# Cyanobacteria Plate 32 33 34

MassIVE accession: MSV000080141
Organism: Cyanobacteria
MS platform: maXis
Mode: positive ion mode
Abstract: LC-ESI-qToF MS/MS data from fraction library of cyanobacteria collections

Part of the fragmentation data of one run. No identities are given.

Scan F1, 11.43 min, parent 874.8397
#1 Mz:563.3765; rel:22
#2 Mz:665.4421; rel:27
#3 Mz:723.4910; rel:24
#4 Mz:871.8542; rel:27
#5 Mz:872.1110; rel:42
#6 Mz:872.3650; rel:40
#7 Mz:872.5981; rel:24
#8 Mz:872.8526; rel:48
#9 Mz:873.1030; rel:91
#10 Mz:874.8422; rel:100

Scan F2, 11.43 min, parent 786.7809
#1 Mz:447.2907; rel:26
#2 Mz:491.3210; rel:26
#3 Mz:549.3643; rel:34
#4 Mz:563.3779; rel:43
#5 Mz:607.4023; rel:26
#6 Mz:665.4418; rel:32
#7 Mz:666.4427; rel:26
#8 Mz:679.4579; rel:30
#9 Mz:781.5314; rel:26
#10 Mz:786.7854; rel:100

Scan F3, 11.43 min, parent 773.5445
#1 Mz:175.1317; rel:97
#2 Mz:447.2923; rel:100
#3 Mz:491.3159; rel:90
#4 Mz:540.8572; rel:73
#5 Mz:607.3979; rel:85
#6 Mz:621.4205; rel:89
#7 Mz:665.4478; rel:77
#8 Mz:679.4615; rel:95
#9 Mz:680.4616; rel:73
#10 Mz:737.4980; rel:77

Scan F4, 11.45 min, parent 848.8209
#1 Mz:175.1313; rel:13
#2 Mz:607.4056; rel:15
#3 Mz:665.4429; rel:14
#4 Mz:679.4631; rel:13
#5 Mz:767.5167; rel:12
#6 Mz:781.5299; rel:13
#7 Mz:826.5583; rel:13
#8 Mz:846.3435; rel:15
#9 Mz:846.6002; rel:16
#10 Mz:848.8219; rel:100

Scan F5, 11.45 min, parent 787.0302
#1 Mz:233.1720; rel:25
#2 Mz:491.3192; rel:28
#3 Mz:505.3365; rel:25
#4 Mz:563.3778; rel:39
#5 Mz:651.4177; rel:25
#6 Mz:665.4413; rel:25
#7 Mz:709.4700; rel:24
#8 Mz:723.4836; rel:25
#9 Mz:737.4949; rel:36
#10 Mz:787.0319; rel:100

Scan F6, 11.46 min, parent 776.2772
#1 Mz:117.0921; rel:31
#2 Mz:389.2518; rel:25
#3 Mz:505.3365; rel:24
#4 Mz:607.3977; rel:29
#5 Mz:621.4172; rel:33
#6 Mz:679.4627; rel:28
#7 Mz:723.4866; rel:30
#8 Mz:774.2933; rel:39
#9 Mz:774.5357; rel:47
#10 Mz:776.2784; rel:100

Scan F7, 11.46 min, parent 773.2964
#1 Mz:117.0912; rel:75
#2 Mz:175.1321; rel:91
#3 Mz:447.2933; rel:76
#4 Mz:505.3336; rel:69
#5 Mz:563.3744; rel:78
#6 Mz:607.4010; rel:86
#7 Mz:621.4178; rel:90
#8 Mz:665.4440; rel:100
#9 Mz:723.4897; rel:70
#10 Mz:737.5052; rel:83

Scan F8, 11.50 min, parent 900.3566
#1 Mz:97.0651; rel:43
#2 Mz:115.0760; rel:57
#3 Mz:117.0926; rel:41
#4 Mz:161.1155; rel:45
#5 Mz:491.3130; rel:43
#6 Mz:709.4694; rel:44
#7 Mz:723.4866; rel:58
#8 Mz:896.5999; rel:64
#9 Mz:898.6199; rel:71
#10 Mz:900.3566; rel:100

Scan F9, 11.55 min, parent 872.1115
#1 Mz:117.0906; rel:96
#2 Mz:549.3587; rel:54
#3 Mz:593.3873; rel:52
#4 Mz:607.4015; rel:72
#5 Mz:651.4288; rel:51
#6 Mz:665.4452; rel:72
#7 Mz:709.4686; rel:77
#8 Mz:723.4865; rel:99
#9 Mz:767.5101; rel:52
#10 Mz:872.1093; rel:100

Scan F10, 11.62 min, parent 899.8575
#1 Mz:117.0918; rel:25
#2 Mz:161.1179; rel:24
#3 Mz:175.1329; rel:31
#4 Mz:549.3617; rel:19
#5 Mz:709.4774; rel:22
#6 Mz:896.3519; rel:29
#7 Mz:897.1083; rel:19
#8 Mz:897.3783; rel:19
#9 Mz:897.6264; rel:23
#10 Mz:899.8621; rel:100

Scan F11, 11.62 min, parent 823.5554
#1 Mz:103.0753; rel:27
#2 Mz:175.1318; rel:28
#3 Mz:505.3328; rel:44
#4 Mz:549.3588; rel:30
#5 Mz:563.3787; rel:28
#6 Mz:665.4443; rel:32
#7 Mz:723.4846; rel:41
#8 Mz:737.5074; rel:28
#9 Mz:781.5237; rel:28
#10 Mz:823.5588; rel:100

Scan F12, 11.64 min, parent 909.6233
#1 Mz:99.0807; rel:41
#2 Mz:175.1330; rel:64
#3 Mz:651.4280; rel:40
#4 Mz:665.4446; rel:48
#5 Mz:709.4710; rel:43
#6 Mz:739.4846; rel:40
#7 Mz:753.4924; rel:41
#8 Mz:767.5101; rel:45
#9 Mz:825.5583; rel:49
#10 Mz:909.6272; rel:100
